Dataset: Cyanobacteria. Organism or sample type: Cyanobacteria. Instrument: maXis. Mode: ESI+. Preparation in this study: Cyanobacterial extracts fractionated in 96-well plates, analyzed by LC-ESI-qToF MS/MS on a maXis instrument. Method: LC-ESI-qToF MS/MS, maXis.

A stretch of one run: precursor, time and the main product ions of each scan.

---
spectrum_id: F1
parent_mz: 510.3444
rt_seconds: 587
mz_values: [144.0747, 153.1356, 188.1018, 251.2428, 254.1503, 310.2874, 499.3487, 500.8634, 507.3258, 507.5489, 507.8109, 507.8763, 508.5817, 510.3436]
intensity_values: [7, 7, 7, 7, 6, 6, 12, 6, 13, 6, 11, 9, 67, 100]

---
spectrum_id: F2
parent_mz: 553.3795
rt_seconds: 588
mz_values: [97.1023, 173.0506, 199.1506, 257.2122, 271.2150, 327.2945, 373.2164, 384.0948, 536.2633, 537.4748, 547.6051, 550.6146, 551.3529, 553.3784]
intensity_values: [9, 9, 9, 11, 8, 18, 9, 8, 9, 12, 10, 11, 22, 100]

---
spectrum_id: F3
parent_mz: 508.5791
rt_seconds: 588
mz_values: [115.0509, 144.0725, 241.1999, 334.2534, 357.1411, 358.2778, 374.2206, 378.7155, 439.3446, 495.3466, 499.3483, 506.3793, 506.4918, 508.5814]
intensity_values: [11, 11, 13, 12, 12, 11, 12, 13, 11, 16, 20, 12, 26, 100]

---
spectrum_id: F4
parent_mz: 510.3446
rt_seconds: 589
mz_values: [210.1135, 242.9266, 373.2136, 440.9229, 457.4402, 477.4603, 499.3552, 499.8582, 507.3289, 507.4656, 508.3411, 508.3814, 508.5793, 510.3453]
intensity_values: [3, 3, 6, 3, 3, 3, 5, 5, 6, 3, 5, 3, 33, 100]

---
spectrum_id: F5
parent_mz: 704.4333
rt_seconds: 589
mz_values: [226.9544, 362.9234, 400.3927, 401.3976, 402.4068, 403.4102, 428.4230, 429.4226, 700.4175, 700.5203, 701.5377, 702.4311, 702.5293, 704.4323]
intensity_values: [19, 11, 100, 31, 93, 20, 14, 31, 10, 16, 25, 32, 25, 55]

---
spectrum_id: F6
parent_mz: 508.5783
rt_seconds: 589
mz_values: [95.0442, 135.1169, 166.0872, 205.1438, 336.2577, 344.7484, 373.2124, 373.7068, 461.3732, 493.3554, 499.8487, 506.4249, 506.4681, 508.5792]
intensity_values: [8, 8, 10, 9, 8, 9, 10, 11, 9, 9, 10, 13, 15, 100]

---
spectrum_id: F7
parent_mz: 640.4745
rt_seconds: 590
mz_values: [194.1272, 400.3910, 471.1284, 599.4315, 600.4056, 622.4700, 623.4592, 637.4225, 637.5699, 638.2269, 638.2866, 638.5387, 638.5984, 640.4724]
intensity_values: [3, 2, 2, 3, 2, 3, 2, 4, 3, 2, 2, 2, 4, 100]

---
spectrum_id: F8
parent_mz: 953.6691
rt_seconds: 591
mz_values: [143.0376, 154.0878, 194.1108, 282.2728, 449.3756, 473.4423, 634.1542, 753.5362, 865.5079, 934.8577, 950.5549, 950.7148, 951.6497, 953.6776]
intensity_values: [10, 11, 10, 10, 10, 11, 10, 19, 14, 13, 22, 12, 14, 100]

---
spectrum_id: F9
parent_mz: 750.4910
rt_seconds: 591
mz_values: [401.3053, 402.3027, 402.4107, 440.4370, 443.4060, 452.4268, 709.3741, 710.3806, 710.4463, 746.4397, 747.4500, 747.5082, 748.4730, 750.4860]
intensity_values: [40, 46, 54, 47, 32, 78, 50, 46, 36, 72, 38, 41, 100, 71]

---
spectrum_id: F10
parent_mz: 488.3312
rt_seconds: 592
mz_values: [111.1145, 155.1469, 166.0975, 177.1120, 276.1537, 351.1933, 414.4120, 477.3738, 478.3419, 485.2871, 485.7417, 485.7927, 486.3540, 488.3305]
intensity_values: [4, 6, 5, 5, 5, 5, 5, 5, 4, 8, 5, 8, 7, 100]

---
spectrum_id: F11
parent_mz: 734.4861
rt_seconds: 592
mz_values: [146.0982, 313.2711, 331.2847, 401.2901, 426.4074, 427.4080, 428.4241, 429.4265, 430.4350, 431.4393, 730.4451, 731.4471, 732.4727, 734.4846]
intensity_values: [6, 7, 9, 8, 79, 20, 81, 20, 9, 7, 11, 17, 51, 100]

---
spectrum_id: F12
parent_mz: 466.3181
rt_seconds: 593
mz_values: [142.9338, 174.9856, 254.1440, 325.8579, 342.1334, 387.8171, 425.7477, 443.2328, 455.3058, 455.8071, 463.2814, 463.7776, 464.4240, 466.3179]
intensity_values: [8, 8, 9, 9, 8, 7, 8, 7, 7, 9, 13, 7, 9, 100]

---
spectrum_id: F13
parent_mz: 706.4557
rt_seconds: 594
mz_values: [105.0709, 400.3934, 401.3960, 402.4095, 403.4113, 428.4187, 440.4299, 452.4225, 702.4304, 702.5273, 703.4456, 703.5105, 704.4326, 706.4552]
intensity_values: [12, 100, 28, 96, 33, 13, 13, 11, 14, 13, 13, 11, 40, 54]

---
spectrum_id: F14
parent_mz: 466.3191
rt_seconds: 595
mz_values: [152.1398, 158.9671, 158.9982, 164.1131, 274.1829, 407.7380, 412.7487, 446.4609, 451.3608, 456.3342, 463.2868, 463.7758, 464.2895, 466.3172]
intensity_values: [12, 10, 12, 10, 13, 16, 12, 10, 10, 14, 26, 12, 11, 100]

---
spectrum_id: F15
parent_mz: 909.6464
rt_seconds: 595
mz_values: [226.9516, 241.1182, 265.9638, 270.9824, 326.0700, 507.3667, 698.4500, 840.5213, 905.4997, 905.6919, 906.5039, 906.6704, 907.4313, 909.6500]
intensity_values: [5, 5, 4, 4, 7, 6, 5, 4, 6, 6, 8, 5, 5, 100]

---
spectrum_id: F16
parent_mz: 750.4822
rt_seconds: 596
mz_values: [400.3929, 402.4128, 442.4376, 444.4233, 452.4248, 454.4359, 623.5074, 655.3177, 709.3793, 710.3809, 746.4476, 747.4598, 748.4745, 750.4786]
intensity_values: [45, 33, 46, 48, 100, 34, 33, 32, 62, 33, 41, 39, 84, 64]

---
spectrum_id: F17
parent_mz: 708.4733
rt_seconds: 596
mz_values: [313.2802, 362.9319, 400.3936, 401.3954, 402.4085, 403.4114, 671.1680, 704.4420, 704.5368, 705.0807, 705.1254, 705.4345, 706.4583, 708.4720]
intensity_values: [4, 4, 37, 16, 38, 16, 4, 12, 5, 4, 4, 15, 53, 100]

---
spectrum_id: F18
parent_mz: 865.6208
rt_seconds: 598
mz_values: [226.9489, 255.1987, 313.2795, 360.9088, 573.3967, 583.2565, 609.2773, 711.3328, 767.3574, 861.5026, 861.6580, 862.6714, 863.4548, 865.6215]
intensity_values: [6, 3, 3, 3, 3, 5, 3, 3, 3, 3, 5, 3, 4, 100]

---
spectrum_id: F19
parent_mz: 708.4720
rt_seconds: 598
mz_values: [158.9581, 226.9530, 400.3943, 401.3979, 402.4106, 403.4100, 404.4124, 442.4291, 452.4228, 704.4341, 705.0777, 705.4388, 706.4601, 708.4720]
intensity_values: [10, 15, 61, 13, 94, 38, 12, 7, 8, 14, 7, 11, 36, 100]

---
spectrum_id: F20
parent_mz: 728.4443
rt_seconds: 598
mz_values: [195.1214, 424.3981, 426.4089, 427.4126, 428.4236, 429.4284, 452.4222, 453.4303, 454.4377, 614.0487, 725.4973, 726.4323, 726.5301, 728.4445]
intensity_values: [13, 11, 100, 12, 98, 19, 20, 18, 18, 9, 19, 14, 24, 82]

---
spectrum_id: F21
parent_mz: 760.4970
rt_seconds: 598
mz_values: [404.4261, 416.4176, 426.4106, 428.4185, 452.4256, 453.4252, 454.4360, 455.4462, 456.4454, 756.5016, 757.4804, 757.6027, 758.4970, 760.4965]
intensity_values: [32, 26, 53, 20, 52, 24, 67, 30, 20, 26, 37, 25, 71, 100]

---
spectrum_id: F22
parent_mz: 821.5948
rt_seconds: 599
mz_values: [135.1078, 143.0425, 255.2464, 292.2268, 431.1571, 480.4422, 484.4272, 533.2907, 615.2378, 683.9672, 753.5723, 818.5217, 819.5377, 821.5909]
intensity_values: [7, 5, 5, 6, 7, 8, 6, 5, 6, 5, 7, 14, 15, 100]

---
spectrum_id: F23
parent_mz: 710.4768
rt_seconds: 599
mz_values: [202.1703, 394.3549, 400.3904, 401.3960, 402.4081, 403.4110, 442.4387, 482.1128, 672.5018, 706.4502, 707.4669, 708.4763, 708.9713, 710.4789]
intensity_values: [6, 6, 34, 19, 100, 27, 8, 6, 6, 8, 14, 77, 6, 72]

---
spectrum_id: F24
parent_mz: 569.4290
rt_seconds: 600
mz_values: [105.0669, 128.0742, 142.9402, 173.1110, 226.9532, 282.2797, 298.3098, 362.9277, 383.2805, 461.7713, 509.9826, 529.2768, 554.5249, 569.4316]
intensity_values: [9, 10, 13, 9, 14, 9, 11, 14, 10, 10, 9, 10, 10, 100]

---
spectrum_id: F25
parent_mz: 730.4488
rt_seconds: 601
mz_values: [157.0976, 175.1542, 362.9408, 388.3972, 400.3915, 426.4094, 427.4131, 428.4248, 429.4291, 727.4668, 727.5449, 728.4507, 728.5540, 730.4446]
intensity_values: [7, 6, 6, 12, 9, 72, 25, 100, 30, 25, 8, 32, 13, 62]

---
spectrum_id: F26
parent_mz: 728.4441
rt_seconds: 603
mz_values: [193.1014, 320.8582, 416.4215, 426.4080, 427.4103, 428.4240, 429.4237, 452.4332, 454.4411, 455.4461, 725.5084, 726.4370, 726.5106, 728.4430]
intensity_values: [13, 11, 13, 100, 12, 92, 31, 11, 26, 17, 14, 30, 22, 81]

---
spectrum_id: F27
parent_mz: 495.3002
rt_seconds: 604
mz_values: [149.0113, 158.9611, 165.1599, 178.8956, 226.9533, 270.2783, 359.1598, 385.2540, 424.1598, 430.9044, 433.3578, 463.7915, 493.2769, 495.3002]
intensity_values: [7, 10, 6, 6, 20, 6, 6, 6, 6, 7, 6, 7, 7, 100]

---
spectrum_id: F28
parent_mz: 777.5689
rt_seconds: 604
mz_values: [400.3916, 426.4130, 428.4272, 438.4086, 442.4101, 442.4485, 478.4398, 743.4120, 773.4528, 773.5997, 774.4636, 775.4687, 775.5552, 777.5695]
intensity_values: [10, 12, 6, 6, 7, 7, 7, 6, 8, 7, 11, 9, 6, 100]

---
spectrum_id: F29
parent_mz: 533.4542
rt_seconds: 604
mz_values: [142.0562, 156.1824, 158.9609, 198.1071, 443.7817, 457.4399, 482.7153, 487.2516, 487.3307, 495.3007, 496.2963, 531.3940, 531.4736, 533.4521]
intensity_values: [6, 6, 6, 6, 5, 7, 7, 8, 6, 50, 19, 13, 10, 100]

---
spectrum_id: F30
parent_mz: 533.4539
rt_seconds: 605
mz_values: [165.1344, 175.1278, 180.0716, 226.9523, 250.9968, 442.4454, 447.2433, 453.7827, 477.0217, 495.2975, 530.3134, 531.3150, 531.3798, 533.4534]
intensity_values: [1, 1, 1, 3, 1, 1, 1, 1, 1, 6, 1, 2, 5, 100]

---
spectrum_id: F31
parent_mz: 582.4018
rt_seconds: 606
mz_values: [286.2500, 320.8797, 325.2792, 327.2807, 339.2860, 415.8191, 536.5842, 546.5313, 558.3553, 563.5035, 564.5264, 579.5172, 580.4274, 582.4033]
intensity_values: [7, 8, 10, 8, 10, 7, 9, 9, 8, 12, 8, 10, 7, 100]

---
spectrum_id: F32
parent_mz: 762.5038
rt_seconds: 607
mz_values: [426.4104, 427.4140, 428.4247, 452.4238, 453.4284, 454.4409, 455.4472, 469.2779, 758.4859, 759.4966, 760.3937, 760.5017, 760.5907, 762.5052]
intensity_values: [23, 10, 15, 25, 14, 24, 20, 11, 39, 30, 22, 91, 15, 100]

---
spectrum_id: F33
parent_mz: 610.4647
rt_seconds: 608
mz_values: [158.9706, 175.1515, 225.0632, 242.9528, 283.2802, 304.2891, 305.3014, 338.2277, 566.5587, 567.3453, 595.1929, 596.5581, 608.4696, 610.4654]
intensity_values: [7, 8, 7, 8, 6, 7, 11, 8, 7, 7, 7, 7, 14, 100]

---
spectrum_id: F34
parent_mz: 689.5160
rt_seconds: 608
mz_values: [203.1759, 221.1363, 297.2560, 343.3530, 400.3921, 449.1984, 453.4298, 533.2488, 575.4615, 658.3168, 687.2161, 687.4644, 687.9761, 689.5165]
intensity_values: [3, 3, 3, 3, 8, 3, 5, 4, 4, 3, 3, 5, 3, 100]

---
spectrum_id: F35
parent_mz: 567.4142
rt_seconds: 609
mz_values: [226.9490, 284.1786, 285.2425, 403.3253, 430.9129, 475.2412, 506.5541, 530.4078, 531.4423, 533.8235, 564.3391, 564.4938, 565.5026, 567.4134]
intensity_values: [14, 12, 10, 9, 23, 9, 10, 9, 10, 9, 12, 20, 20, 100]

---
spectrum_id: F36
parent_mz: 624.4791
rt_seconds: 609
mz_values: [105.0709, 207.1411, 230.9261, 267.2148, 318.3127, 366.2249, 370.2542, 443.4717, 489.3981, 522.6096, 588.2264, 607.4671, 622.9028, 624.4785]
intensity_values: [10, 8, 8, 8, 7, 8, 7, 9, 8, 8, 8, 8, 8, 100]

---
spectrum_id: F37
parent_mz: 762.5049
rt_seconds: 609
mz_values: [424.3895, 426.4077, 427.4215, 428.4229, 429.4352, 452.4248, 453.4235, 454.4409, 455.4437, 758.5008, 759.4921, 759.5836, 760.5028, 762.5027]
intensity_values: [15, 81, 30, 38, 18, 51, 33, 100, 44, 24, 32, 23, 66, 79]

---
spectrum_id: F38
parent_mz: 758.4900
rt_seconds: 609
mz_values: [141.0491, 404.4240, 416.4220, 426.4123, 427.4087, 452.4231, 453.4235, 454.4414, 455.4438, 754.4614, 755.4558, 755.5278, 756.4686, 758.4868]
intensity_values: [18, 18, 14, 22, 16, 100, 41, 71, 39, 20, 37, 16, 33, 59]

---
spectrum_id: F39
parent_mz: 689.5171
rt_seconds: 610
mz_values: [254.2838, 278.1187, 306.2105, 392.6651, 416.4228, 427.4118, 428.4281, 547.7546, 556.8659, 687.3216, 687.4638, 687.5269, 687.6123, 689.5157]
intensity_values: [4, 3, 4, 4, 4, 5, 5, 3, 4, 3, 6, 6, 3, 100]

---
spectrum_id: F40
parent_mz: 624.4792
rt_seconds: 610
mz_values: [177.0479, 205.0527, 241.9394, 267.2833, 358.1501, 408.9488, 504.2145, 528.5031, 558.8967, 606.4736, 610.5520, 622.4022, 622.5016, 624.4783]
intensity_values: [5, 5, 5, 4, 5, 6, 5, 5, 5, 5, 5, 6, 6, 100]

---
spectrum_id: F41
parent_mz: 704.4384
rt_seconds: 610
mz_values: [158.9643, 400.3934, 401.3963, 402.4090, 403.4110, 428.4224, 429.4214, 430.4389, 430.9137, 700.5171, 701.5228, 702.4268, 702.5278, 704.4391]
intensity_values: [16, 61, 20, 100, 20, 30, 24, 11, 19, 17, 37, 41, 19, 86]

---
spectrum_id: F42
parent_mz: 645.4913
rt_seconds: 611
mz_values: [158.9625, 210.0503, 304.2994, 318.2083, 514.7444, 533.4303, 582.4202, 642.3110, 642.3488, 642.4173, 642.5594, 643.3135, 643.4361, 645.4911]
intensity_values: [3, 3, 5, 4, 3, 3, 3, 5, 3, 3, 3, 5, 9, 100]

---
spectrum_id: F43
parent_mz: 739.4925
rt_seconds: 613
mz_values: [400.3944, 401.3994, 402.4116, 403.4117, 426.4067, 428.4225, 429.4296, 430.4360, 735.4828, 736.3878, 736.4890, 737.3881, 737.4920, 739.4962]
intensity_values: [59, 27, 58, 15, 19, 100, 68, 27, 34, 16, 86, 15, 73, 26]

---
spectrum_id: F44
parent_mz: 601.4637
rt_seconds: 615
mz_values: [141.0665, 142.9425, 158.9658, 226.9543, 266.1977, 279.1519, 309.1984, 346.2506, 364.9390, 448.3597, 501.3094, 531.4216, 598.4128, 601.4628]
intensity_values: [5, 5, 4, 5, 6, 5, 6, 5, 5, 5, 5, 6, 7, 100]

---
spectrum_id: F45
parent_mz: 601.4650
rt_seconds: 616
mz_values: [134.0940, 294.9378, 331.1135, 363.2375, 483.2886, 554.3118, 566.8051, 577.7220, 598.5549, 598.8828, 599.3445, 599.3939, 599.4520, 601.4629]
intensity_values: [3, 3, 3, 3, 3, 3, 3, 4, 3, 4, 3, 6, 4, 100]

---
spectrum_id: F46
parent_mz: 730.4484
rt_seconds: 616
mz_values: [133.1002, 167.0839, 193.1089, 426.4097, 427.4122, 428.4232, 429.4275, 430.4405, 454.4408, 727.4593, 727.5598, 728.4493, 728.5381, 730.4509]
intensity_values: [6, 6, 6, 100, 24, 61, 13, 6, 9, 12, 7, 41, 7, 47]

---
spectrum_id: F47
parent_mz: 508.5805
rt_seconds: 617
mz_values: [173.1109, 235.2072, 262.9021, 269.0659, 284.3312, 322.2787, 343.3493, 348.1825, 421.2139, 450.7098, 505.3423, 506.3439, 506.5102, 508.5794]
intensity_values: [9, 11, 11, 8, 9, 8, 11, 8, 8, 9, 12, 8, 14, 100]

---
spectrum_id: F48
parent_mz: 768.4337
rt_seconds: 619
mz_values: [226.9525, 426.4089, 427.4124, 428.4249, 429.4279, 455.4477, 566.8943, 764.3798, 764.4979, 765.5291, 765.5413, 766.4280, 766.5466, 768.4355]
intensity_values: [18, 100, 39, 83, 46, 14, 20, 18, 24, 47, 17, 54, 22, 70]

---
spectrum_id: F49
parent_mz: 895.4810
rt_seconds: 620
mz_values: [270.9861, 583.2511, 584.2532, 629.4785, 655.2798, 670.2930, 755.3579, 795.3929, 796.4012, 807.3932, 808.3973, 877.4648, 878.4747, 895.4795]
intensity_values: [16, 22, 10, 8, 7, 8, 11, 8, 7, 32, 14, 21, 17, 100]

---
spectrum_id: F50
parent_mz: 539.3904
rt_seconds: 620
mz_values: [135.1240, 251.2046, 284.2925, 288.1516, 306.8860, 320.7980, 453.8018, 479.3737, 536.5771, 536.6144, 536.8402, 537.5735, 537.6078, 539.3909]
intensity_values: [6, 6, 5, 6, 5, 5, 5, 11, 16, 33, 5, 13, 16, 100]

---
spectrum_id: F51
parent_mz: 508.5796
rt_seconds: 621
mz_values: [142.9410, 208.9614, 305.1661, 306.8825, 371.1609, 432.7331, 469.2946, 471.0770, 492.4192, 493.4261, 494.4484, 506.4615, 506.5227, 508.5783]
intensity_values: [10, 9, 8, 12, 9, 9, 10, 9, 8, 9, 9, 15, 9, 100]

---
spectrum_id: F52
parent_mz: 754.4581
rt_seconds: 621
mz_values: [405.4219, 417.4269, 442.4350, 443.4389, 444.4221, 452.4293, 454.4363, 455.4405, 711.3867, 750.4908, 751.5053, 752.4477, 752.4839, 754.4507]
intensity_values: [26, 19, 21, 22, 37, 100, 71, 57, 25, 28, 43, 36, 47, 57]

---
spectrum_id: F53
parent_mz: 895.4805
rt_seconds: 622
mz_values: [270.9846, 329.0276, 583.2552, 584.2554, 629.4716, 656.2821, 795.3873, 807.3914, 808.3899, 877.4656, 878.4724, 892.4902, 893.4708, 895.4816]
intensity_values: [19, 5, 21, 6, 9, 6, 9, 23, 9, 23, 16, 6, 6, 100]

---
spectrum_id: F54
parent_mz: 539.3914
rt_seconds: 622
mz_values: [109.0993, 146.1176, 184.8868, 336.1085, 336.9322, 479.3757, 536.5792, 536.6066, 536.8217, 537.3634, 537.4616, 537.5873, 537.6124, 539.3917]
intensity_values: [5, 5, 5, 5, 8, 14, 20, 11, 5, 5, 7, 12, 14, 100]

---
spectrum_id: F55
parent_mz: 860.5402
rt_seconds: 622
mz_values: [514.5231, 516.4073, 603.2946, 609.2572, 613.4720, 614.4816, 630.4753, 838.4849, 839.4869, 840.5024, 856.4780, 857.5045, 858.4816, 860.5375]
intensity_values: [21, 21, 39, 20, 31, 30, 31, 25, 32, 27, 24, 28, 31, 100]

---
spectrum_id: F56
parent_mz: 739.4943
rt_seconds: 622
mz_values: [226.9575, 400.3939, 401.3970, 402.4093, 403.4185, 428.4248, 429.4304, 430.4368, 735.4986, 736.3850, 736.4904, 737.3846, 737.4985, 739.4939]
intensity_values: [12, 81, 15, 58, 12, 94, 27, 30, 37, 18, 100, 16, 58, 29]

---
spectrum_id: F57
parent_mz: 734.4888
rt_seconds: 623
mz_values: [226.9529, 313.2715, 400.3963, 402.4017, 426.4076, 427.4124, 428.4243, 429.4284, 430.4317, 430.9166, 730.4473, 731.4549, 732.4680, 734.4894]
intensity_values: [4, 3, 3, 3, 26, 7, 43, 15, 3, 3, 14, 16, 40, 100]

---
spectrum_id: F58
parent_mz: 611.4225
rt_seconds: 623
mz_values: [153.1653, 182.9731, 241.2095, 242.1191, 247.2464, 282.2764, 565.2479, 578.7228, 594.2763, 602.4503, 609.2924, 609.3878, 609.4520, 611.4268]
intensity_values: [11, 9, 10, 10, 11, 12, 11, 11, 10, 11, 11, 15, 17, 100]

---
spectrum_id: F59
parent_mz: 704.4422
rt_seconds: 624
mz_values: [158.9671, 400.3926, 401.4010, 402.4099, 403.4147, 404.4227, 428.4211, 430.4293, 430.9099, 700.5175, 701.5316, 702.4254, 702.5354, 704.4424]
intensity_values: [14, 100, 29, 72, 27, 13, 26, 11, 16, 14, 20, 36, 25, 98]

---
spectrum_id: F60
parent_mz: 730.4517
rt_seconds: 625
mz_values: [119.0886, 226.9506, 400.3998, 426.4079, 427.4144, 428.4245, 429.4255, 430.4387, 726.5525, 727.4546, 727.5367, 728.4514, 728.5489, 730.4542]
intensity_values: [10, 10, 10, 74, 19, 100, 46, 12, 12, 13, 9, 34, 20, 48]
